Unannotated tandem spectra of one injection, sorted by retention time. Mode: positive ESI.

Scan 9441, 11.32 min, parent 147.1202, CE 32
72.9373:43 84.9593:41 86.9530:41 90.9477:43 91.0541:45 102.9480:31 104.9631:69 105.0712:60 115.0506:29 116.9640:44 119.0854:64 132.9585:100 147.1167:68

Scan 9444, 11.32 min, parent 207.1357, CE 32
84.9597:68 99.0804:30 116.9851:18 128.9573:43 145.9646:22 146.9677:72 146.9960:52 160.9456:38 164.9778:29 174.9923:27 177.9565:19 178.9566:93 192.9709:100 207.1377:73

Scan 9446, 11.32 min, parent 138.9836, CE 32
53.0301:100 60.4466:80 101.5821:88 106.4928:80

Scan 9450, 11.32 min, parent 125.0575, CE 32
62.9357:5 78.9971:6 79.0548:6 92.9019:56 92.9489:8 93.0127:21 95.9335:7 97.0076:12 97.0647:4 108.9413:34 110.9129:5 110.9567:25 111.0235:100 125.0582:11

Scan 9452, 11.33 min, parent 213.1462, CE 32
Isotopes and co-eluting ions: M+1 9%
84.9597:2 88.0756:4 134.9756:2 135.1161:1 136.9908:1 159.0137:1 160.9841:1 168.9743:2 180.9817:1 183.9118:6 198.9853:4 199.0653:2 201.9224:2 213.1467:100

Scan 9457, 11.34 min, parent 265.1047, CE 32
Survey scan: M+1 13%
84.9592:3 146.9746:2 176.9002:1 202.9846:3 218.8682:1 220.9943:5 232.9947:2 234.9564:1 237.9073:2 250.8988:1 251.0061:3 251.9212:1 265.1027:100

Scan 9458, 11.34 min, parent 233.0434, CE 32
84.9598:21 99.0804:10 100.9910:9 149.0604:6 155.0384:26 171.0062:5 173.0487:75 183.0336:7 187.0006:8 189.0166:11 191.0593:14 201.0455:100 205.0107:16 219.0217:37

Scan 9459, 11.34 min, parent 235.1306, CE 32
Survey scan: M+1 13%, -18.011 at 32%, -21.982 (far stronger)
57.0704:10 84.9600:32 145.0182:12 163.0289:16 179.1085:9 188.9701:12 189.0448:27 202.8985:11 202.9823:12 203.0565:13 207.0585:36 220.9053:10 221.0320:13 235.1294:100

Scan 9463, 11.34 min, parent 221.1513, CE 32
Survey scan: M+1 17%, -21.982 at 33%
84.9597:12 90.9769:6 99.0801:3 118.9807:4 119.0871:4 144.9954:6 160.9897:6 161.0135:8 163.0069:19 174.9761:2 175.0050:13 206.9318:3 207.0157:4 221.1533:100

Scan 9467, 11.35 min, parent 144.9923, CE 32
84.9598:100 98.9865:9 99.0445:3 100.9585:4 102.9701:10 116.9975:5

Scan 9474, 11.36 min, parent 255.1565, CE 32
80.9478:23 84.9598:100 139.0735:42 196.9196:53 203.9399:23 211.0280:21 213.0109:18 222.9945:19 223.0627:29 225.0417:34 227.0228:37 240.9395:56 241.0380:49 241.9435:24

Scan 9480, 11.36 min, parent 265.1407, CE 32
84.9600:69 96.9383:25 190.8751:25 194.9082:27 202.9849:82 208.8837:31 220.9952:100 227.9514:47 232.9320:24 232.9962:53 237.9095:52 250.9014:24 251.0086:58 254.8937:22

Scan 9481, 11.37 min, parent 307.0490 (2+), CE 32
50.4096:8 84.9596:28 103.0074:8 206.8949:8 207.0320:52 220.8845:12 225.0430:47 233.0151:8 251.0224:64 269.0333:49 276.9348:8 292.9286:13 307.0506:100 325.0575:19

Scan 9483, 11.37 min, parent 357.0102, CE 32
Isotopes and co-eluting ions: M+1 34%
58.0655:86 86.0968:94 162.0673:56 162.1120:78 202.8734:68 225.0034:100 265.7241:53

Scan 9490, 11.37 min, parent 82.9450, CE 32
55.0546:100 56.0498:26

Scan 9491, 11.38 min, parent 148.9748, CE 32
69.0141:8 84.9598:100 121.0282:33

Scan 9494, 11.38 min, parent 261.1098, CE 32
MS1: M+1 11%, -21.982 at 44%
84.9600:73 115.0064:39 133.0176:34 135.0132:100 153.0243:90 169.9250:57 186.9326:40 201.0458:60 203.1036:47 204.9399:54 214.9600:70 218.8709:31 232.9736:50 247.0519:36

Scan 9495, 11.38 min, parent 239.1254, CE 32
225.0479:100

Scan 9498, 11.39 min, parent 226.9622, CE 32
84.9599:100 90.9768:22 102.9702:7 134.9589:18 158.9642:6 159.0134:6 180.9668:8 182.9915:11 195.0997:57 209.1145:32 209.1550:41 212.9454:73 212.9914:7 217.0732:8

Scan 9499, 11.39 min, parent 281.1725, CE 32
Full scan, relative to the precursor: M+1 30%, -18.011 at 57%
84.9595:91 154.8266:35 165.0889:47 180.8887:54 183.1397:41 208.8834:100 226.8909:60 238.8950:56 248.9708:46 249.1476:91 252.8825:50 254.8870:49 266.9280:58 267.0698:41

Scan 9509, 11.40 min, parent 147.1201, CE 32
56.9427:52 72.9370:50 84.9597:31 90.9470:27 91.0552:29 102.9477:44 104.9639:29 105.0719:76 115.0502:24 116.9626:45 118.9435:30 119.0850:50 132.9581:100 147.1170:66

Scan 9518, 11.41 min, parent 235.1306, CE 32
84.9603:19 100.9918:10 145.0193:9 163.0289:12 170.9599:9 179.1063:11 188.9703:12 189.0450:23 203.0590:10 206.9260:12 207.0537:24 220.9082:9 220.9925:11 235.1305:100

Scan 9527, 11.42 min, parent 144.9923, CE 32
84.9598:100 98.9867:8 102.9700:7 116.9970:4 117.0704:5

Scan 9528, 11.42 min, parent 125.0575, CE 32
62.9357:7 78.9966:5 92.9015:51 92.9489:14 93.0129:24 95.9333:7 96.9413:5 97.0075:14 104.9482:5 107.0857:7 108.9412:44 110.9568:32 111.0235:100 125.0583:12

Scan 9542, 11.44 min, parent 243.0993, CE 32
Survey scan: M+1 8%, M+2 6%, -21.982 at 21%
84.9601:13 183.9114:11 184.9126:29 196.9201:22 196.9612:10 199.0648:9 202.8743:9 210.9377:13 211.0649:19 214.9310:12 220.8827:23 228.9417:10 229.0754:73 243.0961:100

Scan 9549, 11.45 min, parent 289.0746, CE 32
84.9595:5 90.9764:3 110.9751:2 206.8893:2 213.0589:5 231.0686:9 242.9272:4 249.0784:5 257.0551:3 257.1120:6 274.9458:2 275.0670:9 277.0726:2 289.0727:100

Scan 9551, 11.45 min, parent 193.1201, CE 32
56.9650:11 72.9372:21 84.9597:100 90.9478:12 115.0065:16 116.9625:22 132.9577:37 133.0172:31 146.9675:23 160.9529:18 161.0121:94 164.9800:11 178.9647:13 179.0228:35

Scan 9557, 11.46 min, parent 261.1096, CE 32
84.9600:70 133.0189:25 135.0131:100 153.0260:49 169.9252:27 173.0497:37 186.9298:46 201.0447:54 204.9389:57 214.9625:69 218.8696:26 220.8797:26 232.9730:44

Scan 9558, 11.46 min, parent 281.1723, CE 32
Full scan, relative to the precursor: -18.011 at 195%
84.9600:64 149.0230:44 165.0898:38 180.8882:57 207.1380:79 208.8844:100 226.8897:49 248.9047:36 249.1473:52 252.8849:55 253.8825:53 266.9274:40

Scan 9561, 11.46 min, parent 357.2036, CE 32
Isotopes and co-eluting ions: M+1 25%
202.8750:1 357.2036:100

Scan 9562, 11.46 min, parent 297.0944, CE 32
73.0466:16 84.9597:13 181.0835:21 208.8832:10 225.0740:14 253.8658:29 265.0207:32 266.9982:27 268.8188:9 271.8773:10 281.0508:79 283.0290:100 283.9146:10 285.0467:15

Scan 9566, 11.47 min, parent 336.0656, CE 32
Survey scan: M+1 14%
118.0774:41 208.8848:40 218.8689:85 250.0276:100 258.8595:45 302.7755:46 304.0486:46 306.0536:58 322.9210:43

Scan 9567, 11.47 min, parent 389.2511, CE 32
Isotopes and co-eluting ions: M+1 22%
54.3035:1 70.3242:1 192.0630:1 357.2059:7 389.2523:100

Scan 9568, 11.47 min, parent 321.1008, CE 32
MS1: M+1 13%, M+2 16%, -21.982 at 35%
104.1061:4 204.8717:5 206.8885:8 222.8833:9 275.0753:12 289.0751:100 306.9110:6 307.0848:70

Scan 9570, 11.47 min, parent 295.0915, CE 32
174.9000:23 180.8879:24 190.8722:59 195.8766:25 208.8837:71 218.8694:27 226.8927:36 236.8786:100 248.9044:33 250.8947:77 251.8653:23 254.8891:36 268.9033:49 295.0914:47

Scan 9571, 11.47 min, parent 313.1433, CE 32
57.0703:4 69.0699:3 72.9439:3 80.9480:6 82.9448:4 91.0541:36 149.0235:19 265.0189:5 281.0509:23 283.0312:13 296.9498:6 297.0444:6 299.0612:100

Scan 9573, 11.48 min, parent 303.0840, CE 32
84.9595:12 218.8893:8 239.0944:27 243.0896:6 256.8428:8 257.0515:8 257.1063:100 260.9318:7 270.9177:15 271.1219:10 274.8548:17 275.1176:17 288.9246:33 303.0800:16

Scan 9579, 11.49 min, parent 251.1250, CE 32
80.9475:12 84.9595:13 98.9846:30 99.0809:12 142.9998:15 161.0111:34 173.0111:50 188.9713:45 206.9803:100 218.9792:40 219.0177:12 219.0557:12 223.0769:13 236.9915:53

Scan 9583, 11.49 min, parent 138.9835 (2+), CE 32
53.0604:96 128.0023:100

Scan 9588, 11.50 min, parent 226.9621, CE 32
84.9597:100 90.9767:20 134.9583:19 159.0125:9 166.9650:6 180.9637:14 182.9902:13 194.9372:8 195.0996:54 209.1145:33 209.1552:19 210.1846:6 212.9465:63 212.9921:9

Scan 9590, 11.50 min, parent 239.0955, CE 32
84.9596:41 211.0267:20 224.9663:51 225.0420:100 227.0224:28 227.0954:18

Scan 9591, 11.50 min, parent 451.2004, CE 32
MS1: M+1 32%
84.9589:13 174.1226:9 357.1784:12 373.1716:16 391.1809:12 419.1738:40 437.1882:100

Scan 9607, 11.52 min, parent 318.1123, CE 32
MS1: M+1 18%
55.9348:21 58.0146:7 66.9777:7 72.9370:16 90.9484:14 102.9482:10 116.9634:9 128.9642:20 198.0354:9 202.8745:21 218.8705:21 220.8853:35 286.0852:100 304.0968:48

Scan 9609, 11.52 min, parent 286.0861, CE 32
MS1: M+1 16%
55.9350:33 71.9295:18 72.9374:39 84.9601:45 90.9473:18 99.0444:22 218.8700:16 240.8685:21 254.0727:24 257.8839:19 258.8812:20 271.8882:22 272.0801:100 286.0887:33

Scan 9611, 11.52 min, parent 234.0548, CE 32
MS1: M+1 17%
55.9349:23 72.9377:26 84.9604:33 90.9475:31 105.9342:20 116.9640:29 142.9809:19 145.0493:100 156.0433:28 158.9751:21 173.0492:22 174.0519:63 202.0493:82 220.0285:37

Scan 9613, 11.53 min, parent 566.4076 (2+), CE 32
83.0989:20 302.7943:26 303.8053:27 391.1983:25 405.8791:27 419.8548:52 449.8943:45 467.9171:100 606.8113:46 654.8903:33 1044.8262:21

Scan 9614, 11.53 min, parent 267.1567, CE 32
80.9483:63 84.9596:100 178.8950:57 222.8862:84

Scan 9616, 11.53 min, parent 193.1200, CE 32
72.9371:18 84.9597:98 90.9479:11 115.0066:14 116.9621:19 128.9565:10 132.9571:30 133.0173:32 146.9677:23 160.9527:17 161.0120:100 164.9790:12 178.9650:13 179.0229:34

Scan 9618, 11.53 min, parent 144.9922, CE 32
84.9598:100 98.9869:8 102.9702:7 116.9979:5

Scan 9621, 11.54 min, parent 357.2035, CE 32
90.0460:8 202.8717:8 218.8701:10 220.8837:7 290.9588:7 308.9719:8 357.2060:100

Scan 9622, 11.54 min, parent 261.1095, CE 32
84.9593:62 135.0123:100 153.0226:47 168.9243:35 169.9241:41 185.9268:31 186.9323:49 201.0433:58 214.9594:59 215.0879:48 220.8809:36 232.9711:40 247.0041:32 247.0517:30

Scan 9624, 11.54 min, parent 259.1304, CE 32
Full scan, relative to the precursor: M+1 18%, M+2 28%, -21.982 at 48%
84.9598:6 167.9180:2 168.9249:6 185.9278:5 186.9348:2 194.9345:2 203.9394:5 212.9458:8 213.9588:5 218.8681:4 230.9569:4 231.9715:4 245.0508:4 259.1305:100

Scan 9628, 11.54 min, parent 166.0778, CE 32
58.9429:8 74.9376:13 84.9598:16 88.9536:9 91.9399:29 92.9481:12 104.9484:87 105.9654:11 106.9638:100 120.9432:11 122.9581:9 134.9585:10 152.9694:19 166.0770:25

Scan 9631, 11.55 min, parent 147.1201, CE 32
56.9421:31 72.9366:54 84.9590:19 86.9543:25 90.9475:22 91.0530:34 100.9538:24 104.9628:47 105.0709:66 115.0493:32 116.9625:29 119.0851:72 132.9584:62 147.1175:100

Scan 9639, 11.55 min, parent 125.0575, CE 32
62.9359:10 78.9305:7 78.9969:7 92.9018:58 92.9486:12 93.0128:19 95.9333:8 97.0077:15 107.0856:5 108.9410:47 110.9125:5 110.9567:33 111.0235:100 125.0582:11

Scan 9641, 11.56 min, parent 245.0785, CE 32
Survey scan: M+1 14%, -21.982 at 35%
84.9595:27 183.9119:100 199.9424:34 201.0238:17 201.9233:27 202.8738:21 203.9392:19 213.9587:30 217.0334:19 217.9532:35 218.8673:40 220.8826:33 231.0434:31 231.9690:24

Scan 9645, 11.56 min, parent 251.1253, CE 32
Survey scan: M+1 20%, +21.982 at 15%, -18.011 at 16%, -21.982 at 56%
80.9478:18 84.9603:29 98.9847:31 99.0802:20 143.0013:14 161.0112:43 173.0117:64 174.9536:18 188.9700:60 206.9790:100 218.9804:48 219.0579:15 223.0685:24 236.9911:74

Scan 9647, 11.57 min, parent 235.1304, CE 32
84.9599:29 100.9912:12 105.0330:10 113.0610:11 145.0179:10 156.0322:8 163.0295:13 165.0896:8 179.1071:10 188.9698:12 189.0444:24 207.0541:29 220.9081:10 235.1298:100

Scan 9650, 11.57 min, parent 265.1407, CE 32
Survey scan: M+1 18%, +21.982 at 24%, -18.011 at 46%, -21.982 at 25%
84.9603:58 102.9497:23 146.9767:33 190.9852:32 202.9868:100 208.8832:38 219.9027:25 220.9974:97 227.9538:44 232.9314:37 232.9968:70 233.1164:50 237.9112:69 251.0064:63

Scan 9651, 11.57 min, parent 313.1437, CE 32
80.9473:3 91.0544:34 144.9940:3 149.0227:19 265.0183:7 267.0033:3 281.0514:21 283.0309:12 296.9534:5 297.0417:6 298.9830:3 299.0616:100 300.0627:3

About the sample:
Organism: Homo sapiens
Instrument: Thermo Q Exactive HF-X Orbitrap
Material: NIST SRM 1950 blood plasma
Run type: standard
Sample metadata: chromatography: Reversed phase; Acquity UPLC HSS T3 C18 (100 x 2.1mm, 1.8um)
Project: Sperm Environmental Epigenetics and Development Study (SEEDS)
